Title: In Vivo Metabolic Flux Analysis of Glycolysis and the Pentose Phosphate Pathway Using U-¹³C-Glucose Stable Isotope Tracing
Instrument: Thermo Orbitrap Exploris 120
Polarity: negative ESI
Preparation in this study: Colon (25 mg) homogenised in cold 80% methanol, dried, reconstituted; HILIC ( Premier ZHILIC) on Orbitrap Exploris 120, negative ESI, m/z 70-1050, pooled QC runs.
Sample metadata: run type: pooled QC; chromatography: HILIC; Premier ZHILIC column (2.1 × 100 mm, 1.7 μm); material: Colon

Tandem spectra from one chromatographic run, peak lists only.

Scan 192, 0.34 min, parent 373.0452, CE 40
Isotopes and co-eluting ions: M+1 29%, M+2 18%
| m/z | rel. int. |
|---|---|
| 357.0143 | 100 |
| 225.0072 | 50 |
| 208.9764 | 29 |
| 202.0788 | 23 |
| 91.0222 | 22 |
| 203.0870 | 20 |
| 358.9936 | 16 |
| 373.0453 | 14 |
| 150.9892 | 9 |
| 74.9908 | 9 |
| 282.9952 | 8 |
| 201.0721 | 6 |
| 266.9637 | 6 |
| 89.0430 | 4 |
| 149.0097 | 4 |
| 340.9848 | 4 |
| 223.0287 | 3 |

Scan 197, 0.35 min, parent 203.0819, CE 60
| m/z | rel. int. |
|---|---|
| 59.0139 | 100 |
| 201.0719 | 98 |
| 61.0863 | 10 |
| 104.0032 | 9 |

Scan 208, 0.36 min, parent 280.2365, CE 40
| m/z | rel. int. |
|---|---|
| 280.2365 | 100 |
| 202.0788 | 6 |
| 203.0870 | 5 |
| 201.0715 | 2 |
| 262.2270 | 1 |
| 59.0139 | 1 |

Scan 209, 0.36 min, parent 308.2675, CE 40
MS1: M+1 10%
| m/z | rel. int. |
|---|---|
| 308.2677 | 100 |
| 202.0788 | 8 |
| 203.0870 | 8 |
| 201.0721 | 2 |

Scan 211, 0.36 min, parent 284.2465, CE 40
| m/z | rel. int. |
|---|---|
| 202.0788 | 100 |
| 203.0872 | 94 |
| 201.0720 | 32 |

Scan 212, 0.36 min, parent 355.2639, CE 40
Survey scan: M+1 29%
| m/z | rel. int. |
|---|---|
| 355.2653 | 100 |
| 202.0788 | 31 |
| 203.0869 | 26 |
| 311.2724 | 19 |
| 309.3163 | 16 |
| 59.0139 | 11 |
| 201.0719 | 8 |
| 257.2269 | 3 |
| 277.2173 | 2 |
| 337.2558 | 1 |
| 205.1981 | 1 |
| 71.0138 | 1 |
| 83.0502 | 1 |
| 121.1028 | 1 |

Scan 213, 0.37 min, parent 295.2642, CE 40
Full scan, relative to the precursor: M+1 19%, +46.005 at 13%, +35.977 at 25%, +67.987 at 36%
| m/z | rel. int. |
|---|---|
| 295.2643 | 100 |
| 202.0788 | 15 |
| 203.0871 | 14 |
| 201.0716 | 6 |
| 98.9561 | 1 |
| 134.0614 | 1 |

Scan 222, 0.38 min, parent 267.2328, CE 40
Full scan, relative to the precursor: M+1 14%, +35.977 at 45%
| m/z | rel. int. |
|---|---|
| 267.2331 | 100 |
| 202.0788 | 11 |
| 203.0871 | 10 |
| 252.0905 | 6 |
| 98.9563 | 3 |
| 201.0720 | 3 |
| 209.0713 | 2 |
| 223.0883 | 2 |
| 251.0830 | 1 |
| 98.9641 | 1 |

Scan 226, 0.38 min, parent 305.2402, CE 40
| m/z | rel. int. |
|---|---|
| 202.0788 | 100 |
| 203.0868 | 94 |
| 201.0715 | 28 |
| 59.0139 | 17 |
| 261.2582 | 8 |

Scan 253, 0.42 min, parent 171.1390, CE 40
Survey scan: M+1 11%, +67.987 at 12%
| m/z | rel. int. |
|---|---|
| 171.1389 | 100 |
| 66.0096 | 1 |

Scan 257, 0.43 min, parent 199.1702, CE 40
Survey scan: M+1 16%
| m/z | rel. int. |
|---|---|
| 199.1702 | 100 |
| 199.1222 | 1 |

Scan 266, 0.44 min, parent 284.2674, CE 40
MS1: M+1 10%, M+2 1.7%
| m/z | rel. int. |
|---|---|
| 284.2679 | 100 |
| 202.0788 | 9 |
| 203.0869 | 9 |
| 201.0712 | 3 |

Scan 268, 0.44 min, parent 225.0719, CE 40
| m/z | rel. int. |
|---|---|
| 94.9362 | 100 |
| 202.0788 | 88 |
| 225.0722 | 85 |
| 203.0872 | 80 |
| 201.0711 | 21 |
| 208.9759 | 18 |
| 59.0139 | 13 |
| 181.1604 | 12 |
| 78.9592 | 8 |
| 169.0099 | 8 |
| 74.9908 | 3 |
| 111.9387 | 3 |

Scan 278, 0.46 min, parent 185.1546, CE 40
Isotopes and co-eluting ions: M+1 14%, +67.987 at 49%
| m/z | rel. int. |
|---|---|
| 185.1548 | 100 |
| 57.0778 | 1 |
| 118.9924 | 1 |

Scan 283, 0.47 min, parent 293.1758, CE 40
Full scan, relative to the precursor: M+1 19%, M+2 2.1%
| m/z | rel. int. |
|---|---|
| 221.1548 | 100 |
| 236.1054 | 69 |
| 220.1469 | 51 |
| 203.0867 | 22 |
| 202.0788 | 21 |
| 293.1769 | 12 |
| 71.0138 | 8 |
| 192.1157 | 8 |
| 177.0919 | 5 |
| 205.1231 | 5 |
| 201.0722 | 5 |
| 96.9600 | 4 |
| 59.0139 | 4 |

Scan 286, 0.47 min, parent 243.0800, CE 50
| m/z | rel. int. |
|---|---|
| 202.0788 | 100 |
| 203.0869 | 85 |
| 59.0139 | 83 |
| 201.0716 | 30 |
| 243.0790 | 4 |
| 197.1920 | 3 |

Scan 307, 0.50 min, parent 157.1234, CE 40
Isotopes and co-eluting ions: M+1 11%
| m/z | rel. int. |
|---|---|
| 157.1233 | 100 |
| 59.0138 | 1 |

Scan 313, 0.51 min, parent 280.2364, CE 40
| m/z | rel. int. |
|---|---|
| 280.2361 | 100 |
| 203.0865 | 38 |
| 202.0788 | 38 |
| 201.0717 | 10 |
| 202.0557 | 2 |

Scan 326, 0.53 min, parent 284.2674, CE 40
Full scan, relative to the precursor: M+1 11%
| m/z | rel. int. |
|---|---|
| 284.2677 | 100 |
| 202.0788 | 34 |
| 203.0867 | 33 |
| 201.0717 | 10 |
| 145.1378 | 1 |
| 234.1202 | 1 |
| 74.0244 | 1 |
| 85.8942 | 1 |

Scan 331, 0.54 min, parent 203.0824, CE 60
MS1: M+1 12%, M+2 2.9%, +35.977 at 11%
| m/z | rel. int. |
|---|---|
| 203.0845 | 100 |
| 143.0615 | 58 |
| 158.0610 | 32 |
| 171.0565 | 30 |
| 59.0138 | 21 |
| 79.9574 | 13 |
| 201.0716 | 11 |
| 117.0456 | 10 |
| 108.0216 | 9 |
| 157.0532 | 6 |
| 75.0090 | 6 |
| 131.0374 | 5 |
| 116.0504 | 4 |
| 144.0458 | 4 |
| 80.9655 | 2 |
| 63.9609 | 2 |
| 88.9340 | 2 |
| 69.0473 | 2 |

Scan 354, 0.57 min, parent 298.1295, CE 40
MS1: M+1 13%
| m/z | rel. int. |
|---|---|
| 202.0788 | 100 |
| 203.0867 | 83 |
| 298.1286 | 30 |
| 201.0714 | 23 |
| 151.0770 | 8 |
| 254.1421 | 5 |
| 136.8696 | 4 |
| 175.9940 | 4 |
| 180.0652 | 4 |
| 174.0417 | 3 |
| 59.0134 | 3 |

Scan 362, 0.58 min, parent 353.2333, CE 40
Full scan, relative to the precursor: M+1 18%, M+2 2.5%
| m/z | rel. int. |
|---|---|
| 203.0869 | 100 |
| 202.0788 | 98 |
| 353.2376 | 64 |
| 201.0716 | 33 |
| 273.0766 | 14 |
| 309.2082 | 14 |
| 96.9602 | 8 |
| 335.2226 | 8 |
| 193.1233 | 7 |
| 247.2060 | 5 |
| 317.2117 | 5 |
| 291.1966 | 5 |
| 165.1286 | 4 |
| 59.0139 | 4 |
| 129.0561 | 4 |
| 83.0502 | 4 |
| 99.1052 | 3 |
| 111.0822 | 3 |

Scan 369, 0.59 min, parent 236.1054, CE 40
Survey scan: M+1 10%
| m/z | rel. int. |
|---|---|
| 202.0788 | 100 |
| 203.0870 | 93 |
| 59.0139 | 50 |
| 201.0714 | 31 |
| 236.1066 | 17 |
| 192.1166 | 8 |
| 177.0924 | 7 |
| 179.1537 | 4 |
| 202.9762 | 3 |

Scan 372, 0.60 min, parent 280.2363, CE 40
| m/z | rel. int. |
|---|---|
| 202.0788 | 100 |
| 203.0870 | 98 |
| 280.2368 | 81 |
| 201.0720 | 31 |
| 203.0516 | 3 |

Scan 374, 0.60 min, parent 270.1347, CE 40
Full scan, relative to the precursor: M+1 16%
| m/z | rel. int. |
|---|---|
| 202.0788 | 100 |
| 203.0873 | 98 |
| 201.0721 | 27 |
| 270.1366 | 10 |
| 139.0773 | 5 |
| 138.0691 | 4 |
| 72.9933 | 4 |
| 88.9467 | 3 |
| 102.0929 | 3 |

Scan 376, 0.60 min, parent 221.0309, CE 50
| m/z | rel. int. |
|---|---|
| 202.0788 | 100 |
| 203.0872 | 91 |
| 201.0720 | 34 |
| 178.9842 | 8 |
| 221.0326 | 6 |
| 59.0141 | 4 |

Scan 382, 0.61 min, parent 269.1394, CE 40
| m/z | rel. int. |
|---|---|
| 203.0869 | 100 |
| 202.0788 | 99 |
| 201.0716 | 32 |
| 72.9932 | 21 |
| 59.0140 | 5 |
| 203.0319 | 3 |

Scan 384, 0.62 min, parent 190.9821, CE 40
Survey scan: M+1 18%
| m/z | rel. int. |
|---|---|
| 109.0298 | 100 |
| 190.9845 | 39 |
| 111.0089 | 20 |
| 161.9862 | 14 |

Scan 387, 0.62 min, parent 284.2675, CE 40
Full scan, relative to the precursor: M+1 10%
| m/z | rel. int. |
|---|---|
| 202.0788 | 100 |
| 203.0872 | 100 |
| 284.2680 | 97 |
| 201.0715 | 35 |
| 187.1873 | 3 |
| 219.0807 | 3 |

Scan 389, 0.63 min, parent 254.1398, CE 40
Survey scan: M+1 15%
| m/z | rel. int. |
|---|---|
| 202.0788 | 100 |
| 203.0868 | 87 |
| 180.0668 | 27 |
| 201.0720 | 27 |
| 254.1415 | 17 |
| 167.0716 | 9 |
| 202.9766 | 4 |
